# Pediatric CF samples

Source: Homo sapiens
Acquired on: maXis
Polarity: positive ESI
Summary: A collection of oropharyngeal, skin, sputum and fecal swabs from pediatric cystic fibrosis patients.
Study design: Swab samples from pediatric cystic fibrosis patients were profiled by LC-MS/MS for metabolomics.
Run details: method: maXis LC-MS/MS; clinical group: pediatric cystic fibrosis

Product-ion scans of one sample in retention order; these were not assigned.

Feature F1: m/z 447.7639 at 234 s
Ion m/z;Rel. Int.
89.0540;49
102.0631;36
127.1049;34
133.0808;100
161.0318;22
177.1083;35
178.1177;33
189.1052;32
221.1424;21
225.1509;23
239.1431;28
251.0896;22
261.1043;26
263.0779;34
263.1241;22
267.1496;23
283.1758;23
435.2154;38

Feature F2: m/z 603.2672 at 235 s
Ion m/z;Rel. Int.
227.0546;17
245.0670;34
263.0768;85
264.0826;8
281.0887;10
291.1189;4
365.1342;5
415.1619;100
416.1664;23
417.1623;4
433.1697;7

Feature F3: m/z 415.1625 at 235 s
Ion m/z;Rel. Int.
153.0237;4
189.0412;6
191.0278;3
201.0393;4
209.0449;19
227.0562;43
228.0578;6
230.0864;3
245.0673;100
246.0704;8
247.0929;5
263.0785;83
264.0800;5
281.0880;3

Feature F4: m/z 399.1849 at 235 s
Ion m/z;Rel. Int.
173.0635;9
191.0735;17
193.0700;17
195.0632;4
211.0877;62
212.0863;11
215.0199;7
229.0889;100
230.0923;28
231.0918;4
245.0631;16
247.1001;94
248.1020;21
249.0990;16
250.1062;4
263.0756;9
381.1737;19
399.1838;14

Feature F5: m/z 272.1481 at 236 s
Ion m/z;Rel. Int.
77.0351;5
98.9674;5
107.0432;14
147.0297;8
161.0147;5
162.0295;6
172.0577;45
173.0655;100
174.0720;24
177.1230;5
185.0402;5
191.0810;5
211.0851;5
220.0567;5
226.9680;5
230.0921;7
244.1570;7
272.1483;16

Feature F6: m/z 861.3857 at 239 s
Ion m/z;Rel. Int.
233.0772;7
249.0798;6
267.1571;6
270.1523;6
344.1184;6
394.8287;6
422.1247;6
483.3427;6
549.1594;22
550.1466;7
551.1590;7
615.1266;8
623.0665;6
623.3857;7
689.3187;7
707.1232;6
831.9686;7
861.3873;100

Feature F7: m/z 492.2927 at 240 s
Ion m/z;Rel. Int.
123.0384;39
133.0825;95
181.0486;89
233.0752;69
251.0780;48
267.0531;48
279.0683;76
279.1194;33
279.1621;33
280.1574;36
281.1421;78
283.1507;39
283.1758;45
285.0180;58
285.0612;100
301.0882;51
303.0250;63
388.1151;49

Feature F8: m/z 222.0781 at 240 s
Ion m/z;Rel. Int.
77.0327;11
101.0188;7
105.0290;36
105.0535;4
106.0312;6
119.0306;6
145.0077;5
149.0566;19
163.0202;10
165.0567;6
173.0166;6
181.0317;17
182.0320;5
183.0285;5
199.0408;100
200.0438;23
201.0422;9
207.0452;6

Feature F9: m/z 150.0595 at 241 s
Ion m/z;Rel. Int.
77.0327;37
78.0366;5
79.0497;3
93.0261;3
105.0285;100
105.0551;4
106.0325;11
135.0994;11

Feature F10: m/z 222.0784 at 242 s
Ion m/z;Rel. Int.
101.0198;4
103.0178;4
105.0293;62
106.0326;3
119.0291;4
129.0392;4
145.0072;4
147.0433;4
149.0568;18
163.0199;7
165.0563;5
181.0336;27
182.0307;16
183.0285;10
199.0412;100
200.0436;20
201.0418;15
207.0475;14

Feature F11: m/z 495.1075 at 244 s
Ion m/z;Rel. Int.
105.0290;15
107.0445;22
133.0598;19
153.0519;14
160.9869;22
178.9995;16
181.0482;21
197.0107;21
215.0198;82
233.0815;14
237.0878;13
249.0425;25
267.0529;84
283.0789;12
285.0172;16
285.0632;100
286.0605;16
303.0293;43

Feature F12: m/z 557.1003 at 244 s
Ion m/z;Rel. Int.
113.0548;9
181.0417;7
197.0073;11
233.0693;18
249.0395;13
258.0818;7
267.0516;38
273.1178;8
275.1228;7
285.0658;30
289.0574;8
347.0074;37
349.1994;11
350.1566;10
365.0188;100
366.0210;13
366.0591;8
369.0237;7

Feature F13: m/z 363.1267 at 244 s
Ion m/z;Rel. Int.
105.0283;79
107.0836;32
153.0349;20
161.1291;20
163.0705;100
164.0768;97
177.1081;20
212.0771;22
231.1707;20
257.0716;49
258.0826;39
261.0261;20
267.0522;36
284.1301;35
285.0629;39
359.1370;22
361.1802;20
361.2102;37

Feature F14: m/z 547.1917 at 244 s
Ion m/z;Rel. Int.
233.0769;12
337.1022;100
338.1065;18

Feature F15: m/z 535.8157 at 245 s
Ion m/z;Rel. Int.
133.0805;100
144.0741;17
151.0426;19
177.1098;62
188.0980;29
199.1246;21
233.0763;26
239.1594;17
283.1725;32
297.1522;28
323.1432;27
323.1801;18
325.1953;23
337.1121;34
347.0307;19
365.0262;21
421.1578;20
475.2333;22

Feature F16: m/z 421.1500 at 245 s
Ion m/z;Rel. Int.
105.0280;67
149.0553;100
152.9904;11
162.8925;6
174.0674;8
177.0535;8
211.0602;20
211.0891;17
215.0166;13
217.0713;13
221.0273;6
229.0762;22
233.0750;7
247.0812;77
253.0726;7
267.0479;7
270.0935;9
340.2228;8

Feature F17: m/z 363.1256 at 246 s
Ion m/z;Rel. Int.
105.0283;100
107.0799;43
163.0735;59
164.0760;80
177.0548;36
186.0579;35
195.0606;40
211.0729;45
228.0673;37
249.0775;42
258.0825;43
267.0538;46
267.0753;36
279.1422;41
282.1042;40
335.0904;36
353.1062;41
363.1250;47

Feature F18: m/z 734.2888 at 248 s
Ion m/z;Rel. Int.
197.1249;5
201.1253;4
236.1303;5
237.1477;6
251.0698;4
297.1498;6
316.1506;4
330.6907;5
421.1884;6
488.1954;5
496.1834;100
496.4495;4
496.6848;66
497.1869;20
497.6888;6
498.1818;6
499.1918;13
545.1808;4

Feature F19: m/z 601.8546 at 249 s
Ion m/z;Rel. Int.
89.0534;38
133.0829;100
144.0724;12
151.0342;12
166.0867;22
177.1089;84
221.1357;32
263.0878;13
283.1727;36
289.1406;14
337.1060;29
353.2245;13
365.1328;66
366.1291;16
407.1221;12
479.2400;12
593.8363;11
601.8539;36

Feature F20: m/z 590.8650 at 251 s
Ion m/z;Rel. Int.
133.0812;3
177.1112;4
249.1410;5
275.0852;4
277.1020;100
278.1044;18
279.1517;7
335.1838;4
337.1019;19
365.1049;4
365.1338;16
366.1382;4

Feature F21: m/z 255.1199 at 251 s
Ion m/z;Rel. Int.
95.0828;10
105.0290;100
105.0679;10
106.0334;14
117.0659;10
121.0115;11
121.0996;8
134.0014;8
143.0029;6
147.1129;8
149.0565;74
150.9915;8
157.0097;7
180.0015;11
204.0167;7
225.0184;7
230.9330;7
247.0681;8

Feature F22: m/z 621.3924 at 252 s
Ion m/z;Rel. Int.
133.0812;26
177.1157;11
183.0637;12
221.1381;10
225.0698;10
277.1029;100
277.1378;10
278.1036;13
279.1522;25
283.1667;17
289.0900;14
307.0981;10
307.1511;11
309.1267;12
337.1005;49
338.1113;16
365.1321;21
515.1810;11

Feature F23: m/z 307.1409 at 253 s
Ion m/z;Rel. Int.
155.0323;13
173.0450;16
191.0564;30
209.0657;100
210.0720;14
227.0803;10

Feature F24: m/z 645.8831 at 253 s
Ion m/z;Rel. Int.
89.0567;13
102.0642;11
133.0828;51
149.0570;100
177.0884;10
177.1074;31
210.1097;20
219.1250;9
221.1349;10
283.1706;17
315.1212;19
335.1815;25
337.1027;41
338.1084;9
365.1317;24
393.2057;11
408.1452;10
637.3653;11

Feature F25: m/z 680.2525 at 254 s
Ion m/z;Rel. Int.
337.1031;50
338.1054;11
365.1346;100
366.1386;26
367.1385;3

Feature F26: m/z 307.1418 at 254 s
Ion m/z;Rel. Int.
131.0834;5
137.0061;6
137.0901;4
145.0195;6
146.0547;5
148.9875;4
160.9907;4
173.0438;17
179.1007;4
191.0562;58
191.1227;4
209.0654;100
210.0735;6
227.0760;17
227.1381;4
247.1717;7
279.1471;5
305.1780;5

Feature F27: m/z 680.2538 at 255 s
Ion m/z;Rel. Int.
337.1042;42
338.1082;10
365.1340;100
365.1961;4
366.1393;19
367.1386;3

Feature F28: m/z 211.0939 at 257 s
Ion m/z;Rel. Int.
77.0294;13
89.0339;7
91.0641;5
97.9668;8
97.9822;5
103.0516;5
105.0291;100
106.0319;13
109.0747;5
114.9472;8
115.0526;7
133.0150;5
149.0633;7
165.0087;6
173.0437;5
191.0626;6
197.0435;5
209.0698;10

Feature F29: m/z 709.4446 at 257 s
Ion m/z;Rel. Int.
133.0849;11
163.0770;4
166.0851;4
177.1119;8
179.1019;4
203.0638;4
225.1262;4
265.1598;4
325.1046;4
328.0887;4
353.2212;6
365.1337;100
366.1357;23
367.2013;7
391.1719;4
393.1858;4
399.1022;10
489.7774;5

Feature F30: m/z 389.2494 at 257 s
Ion m/z;Rel. Int.
105.0353;8
123.0373;11
125.0562;8
145.0561;7
168.0596;10
191.0315;7
195.0223;7
215.0377;7
225.1125;7
232.1061;9
271.1167;8
274.8986;7
322.1628;7
337.1127;7
372.1985;7
380.1404;7
387.1781;13
389.2493;100

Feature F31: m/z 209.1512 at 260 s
Ion m/z;Rel. Int.
77.0311;19
78.0347;5
78.8842;6
79.0849;5
92.0578;6
105.0298;100
105.0681;7
107.0456;16
117.0592;7
118.0587;6
125.0397;7
130.9992;5
135.0330;5
159.0281;8
162.0303;6
173.0374;6
181.0171;7
191.0580;6

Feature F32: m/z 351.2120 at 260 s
Ion m/z;Rel. Int.
95.0439;4
107.0499;4
109.0972;4
111.0786;3
137.0934;3
165.0519;4
167.0405;4
169.0560;4
173.0902;4
205.1290;3
207.1188;4
210.1013;4
215.0184;5
218.1297;3
283.1164;3
333.2100;7
349.1931;14
351.2129;100

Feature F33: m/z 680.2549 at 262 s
Ion m/z;Rel. Int.
337.1021;49
338.1068;10
365.1339;100
365.1873;4
366.1391;20
367.1409;4

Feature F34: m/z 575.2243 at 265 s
Ion m/z;Rel. Int.
177.1097;4
233.0729;4
243.0991;6
259.0940;4
261.1068;10
297.9604;3
337.1003;38
338.1045;5
365.1341;100
366.1364;20
367.2106;3
390.1225;3
488.1762;3

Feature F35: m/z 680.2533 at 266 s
Ion m/z;Rel. Int.
337.1017;50
338.1069;8
365.1339;100
366.1372;22
631.2031;3

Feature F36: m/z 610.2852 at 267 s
Ion m/z;Rel. Int.
97.0230;8
133.0483;13
142.0881;8
211.0700;21
267.1560;15
281.1501;100
282.1555;20
283.1642;12
295.1451;8
297.1678;10
305.1510;21
306.1484;10
323.1615;9
337.1078;15
338.1018;12
347.1633;19
348.1711;8
365.1366;20

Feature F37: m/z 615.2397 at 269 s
Ion m/z;Rel. Int.
105.0667;11
133.0458;9
177.0852;9
177.1164;11
239.1517;10
255.0656;10
283.1679;9
301.1314;14
303.1509;14
305.1341;10
335.1742;10
337.1054;12
365.1088;9
365.1322;11
375.2282;12
387.0911;12
389.7118;10
615.2408;100

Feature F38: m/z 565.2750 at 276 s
Ion m/z;Rel. Int.
251.1605;15
335.1787;5
337.1028;100
338.1065;19
563.3654;4

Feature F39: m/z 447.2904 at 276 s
Ion m/z;Rel. Int.
97.0569;5
109.0974;7
135.0436;5
137.0612;4
149.0594;7
163.0344;5
165.1239;5
183.0941;4
184.1037;4
199.0375;5
217.0712;7
229.0860;4
297.0462;5
299.0871;4
382.1671;5
389.1845;6
405.0374;5
447.2917;100

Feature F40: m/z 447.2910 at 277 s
Ion m/z;Rel. Int.
107.0832;7
119.0819;13
149.0607;8
157.0918;8
160.9886;9
202.0617;9
205.1043;7
233.0689;21
234.1183;8
248.1060;7
252.1604;6
260.9352;7
265.1781;7
279.0271;8
285.0565;6
307.1614;8
389.1646;7
447.2938;100

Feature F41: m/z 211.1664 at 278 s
Ion m/z;Rel. Int.
77.0336;23
79.0496;10
81.0271;8
91.0514;33
95.0445;8
95.0800;10
104.0633;11
105.0289;100
105.0667;18
106.0432;13
107.0341;9
107.0830;10
123.0818;11
128.9766;8
135.1172;13
141.1035;7
149.0638;9
163.0057;7

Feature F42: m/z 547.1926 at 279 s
Ion m/z;Rel. Int.
233.0743;13
337.1033;100
338.1078;12

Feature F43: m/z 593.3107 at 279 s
Ion m/z;Rel. Int.
86.1119;4
129.1013;3
233.0741;4
234.0609;4
235.0749;3
277.1345;6
277.1759;9
289.1737;4
307.1449;3
337.1001;12
338.1072;4
363.1780;4
365.0438;6
365.1335;100
365.1884;5
366.1353;15
463.9541;4
591.3124;5

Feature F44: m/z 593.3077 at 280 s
Ion m/z;Rel. Int.
123.0731;9
133.0574;13
190.1196;7
233.0726;15
248.2054;8
277.1707;10
279.1295;11
279.1559;20
283.1765;8
292.1219;8
337.0952;20
338.1055;8
353.1542;10
365.1367;100
366.1315;30
371.1151;11
381.1901;7
503.3057;8

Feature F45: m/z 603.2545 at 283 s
Ion m/z;Rel. Int.
261.1047;18
289.1394;3
337.1012;8
365.1337;100
366.1357;31

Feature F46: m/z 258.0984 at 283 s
Ion m/z;Rel. Int.
101.9815;5
105.0288;100
106.0312;16
123.0809;8
124.0767;7
131.0471;6
149.0940;7
155.1048;6
159.0401;7
163.0717;26
178.9926;6
186.0598;5
187.0493;6
202.0059;5
219.0669;5
221.0056;6
231.0927;7
233.0271;6

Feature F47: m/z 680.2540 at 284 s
Ion m/z;Rel. Int.
337.1015;50
338.1059;8
365.1332;100
366.1380;20

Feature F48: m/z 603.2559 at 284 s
Ion m/z;Rel. Int.
261.1058;19
291.1577;3
365.1324;100
366.1346;22
367.1388;4

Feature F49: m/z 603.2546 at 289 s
Ion m/z;Rel. Int.
261.1064;18
365.1343;100
366.1368;16

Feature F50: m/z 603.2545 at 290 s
Ion m/z;Rel. Int.
261.1067;21
262.1103;4
365.1338;100
366.1368;19

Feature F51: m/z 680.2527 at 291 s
Ion m/z;Rel. Int.
261.1020;4
337.1029;46
338.1031;11
365.1336;100
366.1356;21
367.1416;5
445.2293;3

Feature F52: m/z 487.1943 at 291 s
Ion m/z;Rel. Int.
129.0671;5
131.0542;5
133.0638;10
177.0534;9
178.0564;16
191.0659;7
205.1239;7
208.0924;5
215.0154;5
218.1002;5
249.1083;5
261.1065;100
262.1105;22
268.0530;5
288.0721;5
296.1230;5
297.1333;5
325.1396;18

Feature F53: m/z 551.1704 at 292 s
Ion m/z;Rel. Int.
178.9987;24
197.0117;24
215.0195;72
233.0276;11
237.0473;8
255.0505;9
261.1039;9
277.0715;24
295.0828;100
296.0862;14
313.0512;15
313.0937;70
314.0935;15
315.1544;7
331.0605;63
332.0658;14
333.0622;16
515.1962;9

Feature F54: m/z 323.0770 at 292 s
Ion m/z;Rel. Int.
107.0441;12
131.0462;8
133.0609;10
147.8381;9
148.0120;10
160.9871;29
161.0522;11
165.9861;8
170.1489;8
179.0018;14
193.0972;11
197.0090;40
197.1409;10
213.1250;8
215.0185;100
217.0146;8
233.0268;28
281.1042;19

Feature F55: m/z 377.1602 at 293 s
Ion m/z;Rel. Int.
105.0303;10
136.0606;7
145.0681;5
160.9855;5
173.0464;5
178.9976;12
191.0558;5
197.0079;22
197.0797;33
206.0878;14
209.0652;17
215.0199;44
258.0991;100
277.0730;24
289.1299;7
295.0831;47
296.0842;10
313.0936;32

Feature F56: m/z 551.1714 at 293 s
Ion m/z;Rel. Int.
160.9883;13
163.0723;10
178.9974;14
197.0098;37
215.0196;70
237.0307;13
261.1075;15
277.0698;33
295.0443;11
295.0822;100
313.0468;39
313.0939;100
314.0543;10
314.0970;11
315.0506;11
331.0598;67
333.0552;48
417.1203;12

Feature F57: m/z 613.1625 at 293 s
Ion m/z;Rel. Int.
215.0203;8
252.9986;10
261.1046;25
271.0147;16
289.0236;10
295.0842;12
313.0982;9
327.1122;11
343.2304;9
359.0911;9
373.2009;14
375.0392;53
375.1694;8
375.2021;14
377.1851;8
379.2078;14
393.0529;100
394.0570;20

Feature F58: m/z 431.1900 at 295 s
Ion m/z;Rel. Int.
105.0288;72
179.0000;11
181.0332;12
191.1365;10
199.0401;100
201.0415;13
203.1082;10
212.1808;11
215.0186;13
221.0567;26
223.0606;11
239.0710;56
241.0719;16
267.1022;12
279.1068;43
289.1217;11
351.1832;14
431.1931;18

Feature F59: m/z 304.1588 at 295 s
Ion m/z;Rel. Int.
105.0300;16
115.9956;13
117.0679;11
171.0595;11
173.0434;19
197.0060;14
199.0608;13
215.0214;30
219.0872;25
221.0639;16
231.0856;11
239.0709;27
245.0722;22
263.0767;100
271.1210;12
281.0844;12
286.0912;13
287.1174;20

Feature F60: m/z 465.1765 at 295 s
Ion m/z;Rel. Int.
137.0917;8
160.9888;22
178.9946;14
197.0098;45
209.0726;8
211.0569;9
215.0191;100
216.0257;21
233.0318;12
247.0884;9
261.1078;17
263.1189;11
277.0659;9
295.0824;24
313.0894;18
387.2062;11
463.2673;16
465.1800;13

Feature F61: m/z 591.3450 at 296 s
Ion m/z;Rel. Int.
235.1188;5
249.1441;5
261.1057;92
262.1095;17
271.1322;10
277.1042;6
279.1173;6
317.1702;6
317.1908;5
335.2031;8
336.2038;6
337.1006;8
353.2267;100
354.2254;22
355.2214;6
371.2243;13
379.1975;6
473.2318;7

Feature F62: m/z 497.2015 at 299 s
Ion m/z;Rel. Int.
117.0624;3
157.1001;4
175.1065;5
259.0909;20
261.1069;100
262.1112;9
317.1383;4
377.1517;12
378.1601;3
437.1700;11
497.1952;7

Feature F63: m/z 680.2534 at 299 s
Ion m/z;Rel. Int.
337.1025;51
338.1045;8
365.1335;100
366.1373;22
367.1383;4

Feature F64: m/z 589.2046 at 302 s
Ion m/z;Rel. Int.
105.0244;5
137.0892;5
149.0488;5
165.1305;6
185.1322;5
191.0973;4
194.1226;4
233.0780;5
259.0876;5
261.1047;14
268.1378;4
275.0892;36
297.1556;5
337.1010;100
338.1064;38
351.2097;8
365.1342;9
546.1571;4

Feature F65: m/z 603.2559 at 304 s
Ion m/z;Rel. Int.
163.0725;4
243.0917;4
259.0909;33
261.1042;18
337.1061;6
365.1341;100
366.1378;15

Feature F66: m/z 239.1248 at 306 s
Ion m/z;Rel. Int.
77.0318;15
83.9256;9
91.0491;16
93.0566;8
95.0448;7
105.0287;100
105.0701;6
106.0403;8
109.0232;17
115.0483;6
163.0714;7
200.0735;5
202.0842;7
203.0288;8
215.0322;6
217.8522;6
219.9941;9

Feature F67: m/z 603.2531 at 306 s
Ion m/z;Rel. Int.
259.0908;23
260.0899;3
261.1086;17
283.0864;3
365.1314;100
366.1339;18

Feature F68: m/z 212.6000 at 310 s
Ion m/z;Rel. Int.
77.0285;5
93.0620;5
95.0430;5
105.0293;100
109.0952;10
123.0302;5
124.0447;5
134.0091;12
139.0361;5
141.0209;6
149.0556;52
150.0612;8
169.0733;12
181.0354;5
187.0240;9
193.0686;5
199.0434;8
211.0737;6

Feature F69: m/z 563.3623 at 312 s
Ion m/z;Rel. Int.
151.0679;11
161.1287;9
173.0943;9
233.0741;10
233.1086;11
251.1267;9
261.1074;16
285.0981;8
292.0681;10
293.1655;10
337.1033;100
338.1077;10
351.1869;9
353.2102;9
357.0309;9
449.2815;16
507.3274;11
561.3364;49

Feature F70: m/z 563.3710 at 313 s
Ion m/z;Rel. Int.
105.0296;3
149.0876;5
159.0809;3
163.0706;5
201.1263;3
233.0733;4
249.1423;5
261.1136;4
317.0866;3
325.1955;3
337.1026;37
338.1066;5
339.1100;5
421.2485;3
459.0059;4
505.3124;4
561.3288;8
563.3712;100

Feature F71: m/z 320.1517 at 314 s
Ion m/z;Rel. Int.
107.0448;100
108.0480;7
121.0653;6
133.0580;11
134.0675;6
161.0553;10
170.0637;19
179.0674;11
188.0702;3
213.0546;4
215.0719;4
249.0770;7
251.0952;10
253.0727;4
267.0858;20
269.1012;4
283.1623;4
285.1016;4

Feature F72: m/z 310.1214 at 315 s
Ion m/z;Rel. Int.
86.9840;18
88.9839;10
93.0661;15
95.0550;8
100.0179;31
103.0472;8
107.0477;10
116.0128;100
118.0273;35
147.0411;9
151.1450;9
166.9267;7
166.9537;55
168.0586;8
172.9251;8
184.9702;8
199.0418;9
208.9753;10

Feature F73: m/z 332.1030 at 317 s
Ion m/z;Rel. Int.
93.0635;3
105.0285;60
149.0561;100
150.0570;11

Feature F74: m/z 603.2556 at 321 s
Ion m/z;Rel. Int.
131.0398;3
190.9535;3
192.0308;3
227.1280;4
232.0478;3
244.0574;5
261.1060;40
262.1067;4
263.1516;4
315.1046;4
337.1012;15
338.1069;4
365.1339;100
366.1358;32
367.1375;5
539.3238;4
569.3105;4
601.3664;3
